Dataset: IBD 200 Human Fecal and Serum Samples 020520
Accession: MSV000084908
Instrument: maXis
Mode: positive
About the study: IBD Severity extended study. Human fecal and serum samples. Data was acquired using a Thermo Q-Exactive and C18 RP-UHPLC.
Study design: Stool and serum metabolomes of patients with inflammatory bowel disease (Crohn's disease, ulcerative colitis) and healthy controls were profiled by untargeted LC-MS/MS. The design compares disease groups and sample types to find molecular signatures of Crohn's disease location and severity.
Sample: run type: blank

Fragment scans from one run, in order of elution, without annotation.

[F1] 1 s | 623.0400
```text
289.9444,"4"
331.9564,"5"
351.9594,"5"
393.9720,"13"
413.9771,"9"
415.9702,"8"
455.9880,"13"
457.9823,"5"
475.9932,"15"
477.9890,"27"
540.0056,"78"
541.0078,"10"
558.0155,"24"
623.0315,"100"
```

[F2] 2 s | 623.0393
```text
331.9539,"9"
351.9591,"6"
393.9696,"21"
413.9781,"11"
415.9719,"9"
455.9866,"15"
457.9847,"4"
475.9929,"20"
477.9902,"28"
478.9900,"5"
540.0051,"87"
541.0065,"11"
558.0178,"29"
623.0312,"100"
```

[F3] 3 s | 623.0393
```text
289.9438,"6"
331.9554,"7"
351.9565,"5"
393.9713,"14"
413.9796,"9"
415.9713,"12"
455.9881,"16"
457.9810,"5"
475.9913,"12"
477.9887,"25"
540.0061,"75"
541.0070,"13"
558.0177,"34"
623.0317,"100"
```

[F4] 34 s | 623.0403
```text
289.9445,"5"
331.9540,"7"
351.9619,"4"
353.9560,"4"
393.9698,"14"
413.9764,"10"
415.9720,"7"
455.9873,"12"
475.9940,"20"
477.9898,"32"
540.0054,"82"
541.0089,"8"
558.0170,"26"
623.0323,"100"
```

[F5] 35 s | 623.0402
```text
289.9464,"6"
331.9540,"10"
351.9605,"5"
393.9705,"17"
413.9778,"9"
415.9716,"11"
455.9879,"16"
457.9818,"5"
475.9952,"13"
477.9899,"36"
540.0060,"100"
541.0116,"12"
558.0177,"27"
```

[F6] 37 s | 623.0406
```text
289.9432,"4"
331.9521,"7"
351.9622,"4"
353.9540,"4"
393.9708,"13"
413.9770,"8"
415.9705,"7"
455.9866,"9"
475.9940,"13"
477.9883,"29"
540.0053,"78"
541.0082,"9"
558.0173,"23"
623.0316,"100"
```

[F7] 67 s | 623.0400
```text
289.9426,"6"
331.9522,"9"
393.9708,"11"
395.9687,"5"
413.9796,"12"
415.9697,"12"
455.9881,"16"
457.9852,"6"
475.9943,"17"
477.9889,"42"
540.0057,"98"
541.0098,"13"
558.0186,"21"
623.0320,"100"
```

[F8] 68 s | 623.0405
```text
331.9547,"6"
351.9602,"5"
353.9588,"5"
393.9712,"12"
413.9760,"9"
415.9725,"10"
455.9890,"13"
457.9848,"4"
475.9917,"17"
477.9897,"32"
540.0049,"74"
541.0114,"10"
558.0170,"27"
623.0330,"100"
```

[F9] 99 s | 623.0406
```text
290.9235,"4"
331.9533,"7"
393.9689,"11"
395.9644,"3"
413.9767,"8"
415.9760,"9"
455.9854,"13"
475.9940,"12"
477.9907,"25"
478.9980,"4"
540.0060,"73"
541.0137,"10"
558.0163,"21"
623.0323,"100"
```

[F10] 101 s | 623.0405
```text
291.9401,"4"
331.9526,"6"
351.9598,"6"
393.9680,"12"
413.9757,"8"
415.9733,"9"
455.9854,"13"
457.9836,"5"
475.9930,"13"
477.9879,"28"
540.0071,"74"
541.0062,"10"
558.0181,"20"
623.0331,"100"
```

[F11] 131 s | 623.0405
```text
331.9519,"6"
351.9574,"6"
391.9710,"4"
393.9733,"11"
413.9790,"10"
415.9731,"11"
455.9896,"13"
457.9803,"4"
475.9962,"14"
477.9897,"30"
540.0067,"74"
541.0109,"10"
558.0164,"23"
623.0314,"100"
```

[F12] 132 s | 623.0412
```text
331.9550,"5"
351.9612,"4"
393.9718,"11"
413.9754,"8"
415.9703,"7"
455.9874,"9"
457.9757,"4"
475.9929,"13"
477.9901,"26"
540.0065,"72"
541.0102,"12"
558.0153,"30"
602.0239,"4"
623.0331,"100"
```

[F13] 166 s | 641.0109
```text
248.0488,"36"
502.8795,"40"
602.0217,"100"
622.0282,"36"
```

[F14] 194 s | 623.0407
```text
351.9605,"4"
393.9696,"15"
395.9661,"6"
413.9770,"10"
415.9726,"9"
455.9920,"10"
475.9961,"13"
477.9906,"33"
478.9879,"6"
540.0056,"88"
541.0054,"6"
558.0159,"25"
559.0186,"4"
623.0325,"100"
```

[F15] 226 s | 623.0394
```text
331.9528,"9"
351.9559,"10"
353.9556,"7"
393.9707,"17"
413.9771,"11"
415.9737,"11"
455.9871,"14"
475.9925,"16"
477.9890,"38"
478.9875,"6"
540.0060,"96"
541.0091,"12"
558.0180,"28"
623.0314,"100"
```

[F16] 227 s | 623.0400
```text
289.9417,"4"
331.9521,"6"
351.9612,"7"
393.9684,"16"
413.9796,"8"
415.9743,"12"
455.9869,"11"
457.9824,"5"
475.9945,"14"
477.9898,"27"
540.0049,"85"
541.0079,"10"
558.0178,"20"
623.0316,"100"
```

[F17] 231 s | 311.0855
```text
92.0499,"30"
108.0444,"32"
110.0583,"9"
141.0537,"10"
154.0611,"16"
156.0099,"29"
156.0770,"100"
157.0138,"6"
157.0789,"9"
173.0603,"8"
218.0235,"5"
230.0782,"7"
245.1006,"9"
311.0815,"6"
```

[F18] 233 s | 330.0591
```text
108.0449,"87"
156.0115,"97"
156.0768,"100"
212.0339,"31"
218.0222,"24"
219.0967,"33"
236.9015,"24"
245.1031,"34"
252.0326,"22"
311.0841,"67"
```

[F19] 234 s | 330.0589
```text
93.0552,"42"
108.0470,"36"
154.0593,"34"
156.0103,"60"
156.0774,"79"
177.0505,"32"
311.0800,"100"
```

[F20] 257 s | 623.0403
```text
331.9547,"7"
351.9595,"8"
353.9572,"5"
393.9708,"15"
413.9780,"14"
415.9755,"12"
455.9857,"20"
475.9939,"15"
477.9892,"30"
540.0058,"86"
541.0108,"11"
558.0185,"37"
559.0172,"5"
623.0327,"100"
```

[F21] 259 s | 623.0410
```text
125.9913,"7"
289.9438,"12"
331.9531,"8"
353.9555,"5"
393.9711,"16"
413.9759,"11"
415.9724,"14"
455.9880,"15"
475.9948,"18"
477.9880,"32"
540.0076,"94"
541.0107,"9"
558.0181,"29"
623.0320,"100"
```

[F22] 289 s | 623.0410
```text
289.9424,"4"
331.9561,"7"
351.9591,"7"
352.9434,"4"
393.9712,"16"
413.9775,"8"
415.9721,"14"
455.9869,"16"
457.9855,"6"
475.9931,"16"
477.9873,"30"
540.0057,"100"
541.0046,"8"
558.0166,"37"
```

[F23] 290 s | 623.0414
```text
289.9430,"5"
291.9353,"5"
331.9544,"7"
351.9625,"6"
393.9712,"19"
413.9752,"10"
415.9696,"9"
455.9891,"13"
475.9957,"15"
477.9890,"32"
540.0049,"81"
541.0084,"9"
558.0157,"31"
623.0333,"100"
```

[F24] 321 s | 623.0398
```text
269.9376,"5"
331.9524,"8"
351.9586,"6"
393.9699,"15"
413.9738,"7"
415.9728,"12"
455.9869,"15"
457.9844,"5"
475.9923,"15"
477.9901,"32"
540.0057,"84"
541.0102,"9"
558.0157,"31"
623.0312,"100"
```

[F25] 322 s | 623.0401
```text
125.9921,"5"
331.9548,"7"
351.9633,"5"
393.9706,"12"
413.9802,"9"
415.9720,"9"
455.9890,"13"
457.9827,"5"
475.9947,"18"
477.9914,"28"
540.0052,"94"
541.0107,"16"
558.0150,"30"
623.0311,"100"
```

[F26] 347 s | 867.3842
```text
453.1675,"100"
454.1700,"27"
455.1678,"14"
```

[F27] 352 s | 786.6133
```text
184.0735,"100"
786.6050,"11"
```

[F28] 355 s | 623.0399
```text
331.9530,"6"
351.9612,"6"
393.9729,"11"
413.9738,"8"
415.9708,"6"
416.9565,"4"
455.9879,"10"
457.9826,"4"
475.9955,"14"
477.9897,"26"
540.0058,"86"
541.0094,"11"
558.0159,"21"
623.0319,"100"
```

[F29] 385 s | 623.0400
```text
331.9512,"7"
351.9679,"4"
353.9500,"5"
393.9706,"14"
413.9786,"11"
415.9756,"9"
455.9878,"17"
457.9860,"6"
475.9944,"17"
477.9915,"25"
540.0073,"77"
541.0070,"9"
558.0168,"25"
623.0326,"100"
```

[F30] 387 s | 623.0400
```text
331.9521,"9"
351.9580,"8"
393.9696,"12"
413.9762,"8"
415.9724,"16"
455.9847,"15"
457.9807,"6"
475.9945,"18"
477.9888,"32"
478.9790,"5"
540.0061,"86"
541.0076,"9"
558.0175,"28"
623.0319,"100"
```

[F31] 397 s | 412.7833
```text
86.0969,"18"
125.0015,"8"
163.0145,"13"
319.1507,"8"
319.1949,"82"
320.1963,"14"
321.2008,"6"
323.2322,"6"
337.2034,"100"
338.2066,"25"
339.2276,"7"
341.2370,"10"
342.2428,"7"
355.2162,"12"
```

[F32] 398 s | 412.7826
```text
86.0968,"14"
124.9990,"6"
163.0148,"15"
181.0267,"10"
184.0776,"5"
224.1044,"6"
312.2881,"12"
319.1940,"84"
320.1960,"13"
323.2301,"7"
337.2042,"100"
338.2074,"22"
339.2160,"8"
355.2121,"13"
```

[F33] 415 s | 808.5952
```text
86.0981,"7"
146.9820,"45"
184.0734,"100"
185.0768,"5"
502.3234,"8"
603.5372,"21"
604.5428,"8"
625.5192,"56"
626.5251,"23"
627.5234,"5"
749.5117,"66"
750.5117,"22"
751.5139,"8"
808.5853,"97"
```

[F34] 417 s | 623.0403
```text
331.9542,"10"
351.9631,"5"
393.9726,"15"
395.9657,"5"
413.9782,"7"
415.9724,"11"
455.9886,"14"
457.9846,"6"
475.9951,"18"
477.9880,"30"
540.0056,"88"
541.0082,"9"
558.0170,"24"
623.0328,"100"
```

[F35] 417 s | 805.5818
```text
184.0747,"50"
320.2042,"20"
666.7751,"15"
749.5079,"100"
750.5261,"46"
751.5104,"23"
805.5823,"19"
```

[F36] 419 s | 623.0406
```text
331.9500,"5"
351.9633,"4"
353.9569,"4"
393.9688,"11"
413.9777,"9"
415.9731,"12"
455.9904,"13"
475.9924,"18"
477.9909,"34"
540.0066,"82"
541.0088,"12"
558.0180,"27"
623.0318,"100"
```

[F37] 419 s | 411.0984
```text
86.0971,"37"
95.0875,"10"
98.9850,"10"
124.9997,"16"
162.9465,"10"
163.0155,"25"
319.1938,"87"
320.1974,"11"
321.2042,"14"
323.2261,"18"
337.2045,"100"
338.2017,"13"
341.2345,"10"
359.2497,"10"
```

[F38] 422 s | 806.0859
```text
146.9804,"20"
184.0723,"100"
625.5220,"29"
678.8194,"18"
749.5135,"76"
750.5127,"94"
751.5201,"26"
802.7001,"32"
```

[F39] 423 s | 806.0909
```text
86.0952,"10"
104.1054,"7"
146.9809,"79"
184.0749,"58"
502.3277,"11"
503.3479,"7"
507.3700,"7"
524.3221,"7"
603.5322,"16"
625.5190,"80"
626.5260,"22"
749.5059,"100"
750.5146,"48"
751.5150,"10"
```

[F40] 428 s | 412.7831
```text
86.0969,"20"
124.9980,"8"
163.0173,"8"
181.0260,"8"
250.1089,"4"
319.1943,"100"
320.1989,"13"
337.2045,"99"
338.2090,"17"
339.2115,"8"
341.2370,"4"
365.2359,"5"
```

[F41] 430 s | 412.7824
```text
86.0970,"20"
125.0007,"9"
163.0152,"10"
319.1934,"66"
320.1978,"19"
323.2263,"6"
337.2050,"100"
338.2080,"23"
339.2206,"6"
341.2376,"13"
355.2175,"7"
```

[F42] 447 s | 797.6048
```text
105.1093,"5"
184.0725,"100"
749.5032,"7"
782.5673,"7"
784.5967,"5"
786.6010,"11"
787.5771,"9"
794.0734,"4"
795.6650,"5"
797.6168,"8"
```

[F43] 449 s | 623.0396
```text
331.9527,"5"
393.9728,"17"
413.9755,"9"
415.9734,"8"
455.9866,"14"
457.9800,"7"
475.9961,"14"
477.9883,"26"
540.0071,"88"
541.0162,"10"
558.0167,"28"
623.0316,"100"
```

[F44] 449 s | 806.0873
```text
146.9812,"11"
184.0733,"64"
466.8879,"6"
502.3264,"10"
506.3779,"12"
625.5162,"13"
626.5155,"6"
749.5081,"100"
750.5104,"33"
751.5291,"9"
```

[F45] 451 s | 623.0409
```text
331.9505,"6"
351.9594,"5"
393.9715,"11"
413.9786,"10"
415.9712,"10"
455.9861,"10"
475.9974,"18"
477.9900,"25"
540.0058,"82"
541.0107,"15"
558.0169,"32"
623.0324,"100"
```

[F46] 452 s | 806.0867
```text
86.0959,"20"
146.9818,"11"
184.0716,"73"
502.3342,"11"
506.3615,"12"
603.5430,"8"
625.5110,"23"
626.5274,"10"
749.5085,"100"
750.5128,"45"
751.5152,"13"
786.6072,"6"
802.7095,"7"
804.0075,"6"
```

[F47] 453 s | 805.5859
```text
184.0732,"92"
466.2432,"8"
507.3738,"10"
603.5353,"8"
625.5190,"39"
664.4269,"10"
749.5132,"100"
750.5128,"50"
751.5320,"8"
782.5641,"9"
801.6905,"10"
802.6938,"15"
```

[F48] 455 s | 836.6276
```text
86.0964,"5"
146.9829,"6"
184.0726,"100"
833.6100,"5"
834.6426,"5"
```

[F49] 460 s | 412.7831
```text
86.0966,"20"
125.0000,"10"
163.0161,"11"
181.0262,"6"
319.1944,"72"
320.1978,"20"
321.2029,"6"
323.2267,"5"
337.2052,"100"
338.2092,"28"
339.2146,"9"
341.2334,"14"
355.2168,"5"
359.2488,"8"
```

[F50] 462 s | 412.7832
```text
86.0959,"19"
124.9985,"8"
163.0173,"9"
319.1939,"71"
320.1989,"20"
323.2254,"7"
337.2049,"100"
338.2082,"19"
341.2378,"8"
355.2168,"7"
359.2437,"5"
```

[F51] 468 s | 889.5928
```text
283.0181,"18"
502.3180,"5"
603.5343,"6"
625.5106,"6"
629.5471,"100"
630.5504,"32"
631.5425,"11"
749.5155,"7"
808.5911,"24"
809.6181,"7"
885.5560,"6"
886.5330,"9"
```

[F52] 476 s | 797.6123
```text
184.0733,"100"
749.5108,"10"
782.5703,"4"
786.5972,"25"
787.6016,"11"
794.6180,"12"
795.6064,"10"
797.6177,"9"
```

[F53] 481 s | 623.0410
```text
269.9367,"6"
289.9451,"9"
331.9604,"5"
351.9613,"6"
393.9705,"16"
413.9728,"10"
415.9698,"20"
455.9877,"22"
457.9801,"6"
475.9958,"18"
477.9899,"46"
540.0066,"100"
541.0095,"13"
558.0157,"27"
```

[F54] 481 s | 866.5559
```text
146.9822,"13"
184.0730,"19"
506.3628,"12"
603.5342,"23"
604.5430,"15"
625.5131,"15"
626.5305,"15"
749.5067,"28"
750.5074,"11"
808.5822,"100"
809.5863,"61"
810.5928,"21"
824.5555,"7"
866.5449,"21"
```

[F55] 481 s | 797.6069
```text
184.0729,"100"
185.0766,"9"
786.5991,"27"
787.6141,"11"
794.6110,"15"
795.6144,"10"
```

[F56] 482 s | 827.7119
```text
184.0740,"100"
185.0754,"13"
782.5739,"6"
808.5831,"11"
824.6572,"6"
```

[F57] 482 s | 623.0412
```text
331.9521,"11"
351.9632,"8"
373.9668,"6"
393.9691,"16"
413.9763,"14"
415.9754,"17"
455.9873,"13"
457.9824,"7"
475.9911,"15"
477.9875,"34"
540.0070,"100"
541.0057,"15"
558.0179,"33"
559.0207,"6"
```

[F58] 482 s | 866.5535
```text
184.0726,"12"
603.5313,"11"
604.5306,"7"
625.5087,"7"
749.5041,"16"
750.5104,"7"
808.5839,"100"
809.5887,"40"
810.5856,"15"
811.5946,"6"
866.5474,"13"
```

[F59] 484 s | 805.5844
```text
86.0958,"9"
146.9827,"10"
184.0739,"84"
603.5361,"6"
625.5229,"22"
626.5220,"8"
749.5117,"100"
750.5151,"39"
751.5208,"5"
801.6918,"11"
802.6815,"5"
803.7052,"6"
```

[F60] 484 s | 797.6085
```text
184.0726,"100"
185.0749,"10"
749.5114,"6"
782.5690,"6"
786.6046,"23"
787.6050,"11"
794.6073,"18"
```

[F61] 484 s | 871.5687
```text
146.9835,"13"
184.0741,"13"
502.3264,"13"
506.3626,"23"
586.2858,"9"
603.5405,"8"
625.5198,"11"
749.5055,"23"
750.5137,"16"
751.5242,"13"
808.5823,"100"
809.5866,"53"
810.5935,"22"
869.5435,"14"
```

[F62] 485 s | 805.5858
```text
146.9812,"9"
184.0731,"71"
185.0791,"5"
625.5140,"17"
626.5173,"6"
663.4379,"4"
749.5115,"100"
750.5175,"25"
751.5070,"6"
801.6857,"8"
802.6917,"9"
```

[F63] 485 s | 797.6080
```text
184.0728,"100"
185.0754,"5"
782.5847,"6"
786.5964,"19"
787.6169,"9"
788.6141,"4"
794.6024,"11"
795.6035,"5"
```

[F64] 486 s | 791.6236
```text
184.0733,"100"
185.0765,"15"
787.6039,"11"
788.6102,"8"
```

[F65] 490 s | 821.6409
```text
184.0730,"100"
185.0750,"6"
502.3224,"8"
518.3530,"5"
635.5489,"5"
749.5137,"8"
760.5444,"7"
762.5768,"5"
763.5908,"5"
764.5967,"10"
774.5718,"5"
808.5892,"11"
818.6130,"13"
821.6400,"11"
```

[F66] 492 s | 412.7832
```text
86.0973,"18"
163.0142,"12"
319.1951,"81"
320.1987,"15"
321.2039,"4"
323.2292,"6"
337.2047,"100"
338.2089,"19"
341.2346,"5"
355.2120,"10"
359.2461,"4"
```

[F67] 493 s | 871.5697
```text
502.3230,"6"
506.3643,"8"
625.5292,"7"
749.5179,"14"
750.5103,"22"
808.5850,"100"
809.5891,"48"
810.5908,"32"
811.5944,"8"
812.6189,"6"
824.5573,"8"
825.5634,"7"
868.5509,"13"
871.5649,"18"
```

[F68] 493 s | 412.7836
```text
86.0963,"23"
125.0006,"16"
163.0143,"12"
319.1953,"97"
320.1983,"29"
323.1862,"5"
323.2254,"6"
337.2061,"100"
338.2078,"22"
339.2076,"5"
341.2333,"12"
355.2164,"8"
```

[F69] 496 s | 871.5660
```text
184.0731,"16"
502.3324,"12"
506.3592,"8"
586.2829,"15"
603.5358,"9"
625.5147,"9"
749.5057,"21"
750.5106,"17"
808.5840,"100"
809.5883,"55"
810.5883,"30"
824.5419,"7"
868.5584,"16"
871.5600,"11"
```

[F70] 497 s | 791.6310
```text
184.0732,"100"
185.0764,"18"
186.0779,"4"
787.6050,"12"
788.6077,"7"
```

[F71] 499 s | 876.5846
```text
146.9806,"13"
184.0732,"40"
275.9732,"9"
502.3216,"14"
603.5489,"5"
604.5372,"6"
625.5203,"22"
626.5237,"8"
627.5328,"5"
749.5132,"39"
750.5119,"16"
808.5816,"100"
809.5800,"64"
810.5941,"23"
```

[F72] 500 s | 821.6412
```text
86.0980,"5"
146.9787,"9"
184.0733,"100"
185.0769,"7"
502.3264,"7"
635.5315,"5"
749.5181,"12"
759.5270,"4"
760.5691,"6"
762.5665,"5"
764.5962,"7"
808.5884,"13"
819.6085,"6"
821.6514,"9"
```

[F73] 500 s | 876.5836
```text
146.9811,"5"
184.0740,"48"
502.3278,"7"
598.2520,"5"
625.5166,"14"
626.5146,"5"
749.5133,"20"
750.5145,"11"
751.5273,"6"
808.5851,"100"
809.5883,"42"
810.5895,"18"
818.5959,"5"
872.5500,"5"
```

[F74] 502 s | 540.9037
```text
319.1958,"48"
320.1957,"13"
323.2174,"6"
337.2057,"61"
338.2054,"17"
359.2476,"7"
412.7827,"12"
413.2753,"7"
478.3229,"6"
502.3219,"6"
506.3602,"100"
507.3591,"28"
539.2667,"6"
539.3207,"4"
```

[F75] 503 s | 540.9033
```text
319.1938,"30"
320.1956,"10"
337.2035,"61"
338.2048,"14"
341.2066,"6"
412.3052,"6"
412.7745,"11"
413.2778,"7"
414.2930,"8"
465.2469,"6"
506.3615,"100"
507.3668,"29"
508.3622,"10"
509.3711,"5"
```

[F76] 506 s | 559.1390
```text
206.1634,"3"
223.0664,"3"
225.0669,"3"
269.0028,"4"
283.0515,"3"
287.0060,"4"
356.0757,"2"
357.0702,"4"
559.1313,"100"
```

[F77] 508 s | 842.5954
```text
184.0741,"100"
185.0762,"10"
186.0780,"5"
573.2398,"5"
723.4851,"7"
725.5125,"5"
782.5726,"17"
783.5713,"9"
808.5786,"16"
809.5887,"8"
838.6349,"8"
839.6311,"15"
839.6966,"6"
840.6375,"7"
```

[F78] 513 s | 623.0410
```text
331.9558,"9"
393.9725,"12"
395.9682,"5"
413.9755,"9"
415.9775,"9"
455.9863,"16"
457.9866,"7"
475.9981,"18"
477.9903,"31"
478.9895,"6"
540.0066,"86"
541.0071,"11"
558.0174,"27"
623.0319,"100"
```

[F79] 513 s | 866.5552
```text
86.0979,"5"
146.9819,"8"
184.0746,"29"
603.5283,"9"
604.5377,"7"
625.5153,"7"
749.5083,"19"
750.5137,"7"
751.5140,"5"
808.5836,"100"
809.5887,"42"
810.5894,"14"
811.5820,"4"
866.5489,"13"
```

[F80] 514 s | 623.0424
```text
269.9370,"5"
331.9527,"6"
333.9542,"5"
393.9726,"21"
413.9776,"7"
415.9744,"8"
455.9893,"14"
457.9853,"6"
475.9952,"24"
477.9921,"40"
540.0077,"100"
541.0095,"16"
558.0201,"28"
559.0166,"8"
```

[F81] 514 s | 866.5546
```text
86.0963,"5"
184.0731,"19"
603.5369,"10"
604.5381,"4"
605.5354,"4"
625.5176,"17"
749.5120,"24"
750.5178,"12"
808.5824,"100"
809.5862,"50"
810.5961,"15"
811.5895,"5"
866.5430,"15"
```

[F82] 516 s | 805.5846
```text
86.0969,"7"
146.9797,"8"
184.0736,"70"
185.0775,"8"
625.5152,"21"
626.5226,"7"
749.5113,"100"
750.5103,"23"
751.5200,"6"
801.6868,"8"
802.6791,"12"
805.5761,"4"
```

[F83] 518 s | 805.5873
```text
86.0951,"6"
146.9819,"10"
184.0742,"73"
185.0757,"8"
506.3578,"5"
603.5345,"5"
625.5148,"19"
626.5213,"8"
749.5118,"100"
750.5133,"22"
751.5124,"9"
801.6821,"20"
802.6848,"11"
```

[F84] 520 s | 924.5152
```text
184.0709,"7"
283.0172,"6"
603.5607,"5"
625.5090,"8"
749.5073,"21"
750.5087,"14"
782.5635,"6"
783.5699,"5"
808.5828,"100"
809.5838,"49"
810.5923,"11"
838.6767,"5"
866.5227,"5"
```

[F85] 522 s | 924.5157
```text
324.9953,"10"
625.5210,"5"
749.5080,"19"
750.5212,"7"
782.5659,"6"
808.5839,"100"
809.4826,"6"
809.5834,"48"
810.5926,"11"
858.5986,"9"
866.5425,"6"
867.5355,"6"
921.4976,"8"
924.5092,"5"
```

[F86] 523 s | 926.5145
```text
269.0990,"4"
324.9980,"7"
326.0008,"5"
749.5026,"24"
750.5183,"11"
761.5903,"5"
782.5937,"5"
783.5674,"9"
807.6320,"5"
808.5852,"100"
809.5895,"59"
810.5749,"10"
858.5982,"7"
923.4886,"5"
```

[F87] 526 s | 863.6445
```text
146.9828,"5"
184.0731,"48"
506.3584,"5"
603.5386,"10"
625.5164,"12"
749.5107,"23"
782.5701,"4"
808.5830,"100"
809.5844,"29"
810.6017,"8"
859.6037,"4"
861.5355,"4"
```

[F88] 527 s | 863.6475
```text
146.9817,"13"
184.0730,"49"
506.3583,"6"
603.5332,"12"
604.5289,"7"
625.5157,"8"
749.5129,"17"
750.5135,"14"
808.5829,"100"
809.5857,"39"
810.5944,"9"
860.5312,"7"
860.6130,"5"
863.6399,"5"
```

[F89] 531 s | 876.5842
```text
184.0718,"62"
275.9668,"9"
502.3276,"19"
503.3294,"8"
506.3581,"8"
625.5121,"11"
626.5181,"7"
749.5110,"34"
750.5266,"14"
808.5848,"100"
809.5090,"6"
809.5878,"58"
810.5841,"11"
876.5781,"6"
```

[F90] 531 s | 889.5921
```text
283.0205,"23"
502.3182,"6"
506.3567,"7"
603.5407,"7"
627.5376,"6"
629.5518,"100"
630.5527,"34"
631.5594,"8"
808.5836,"29"
809.5906,"6"
832.5735,"4"
834.6097,"8"
886.5575,"5"
```

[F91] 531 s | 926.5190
```text
86.0974,"5"
502.3251,"5"
506.3658,"5"
625.5220,"5"
749.5177,"17"
750.5146,"11"
782.5635,"12"
782.6277,"6"
795.6392,"6"
808.5841,"100"
809.5785,"55"
810.5902,"18"
811.5640,"5"
866.5566,"9"
```
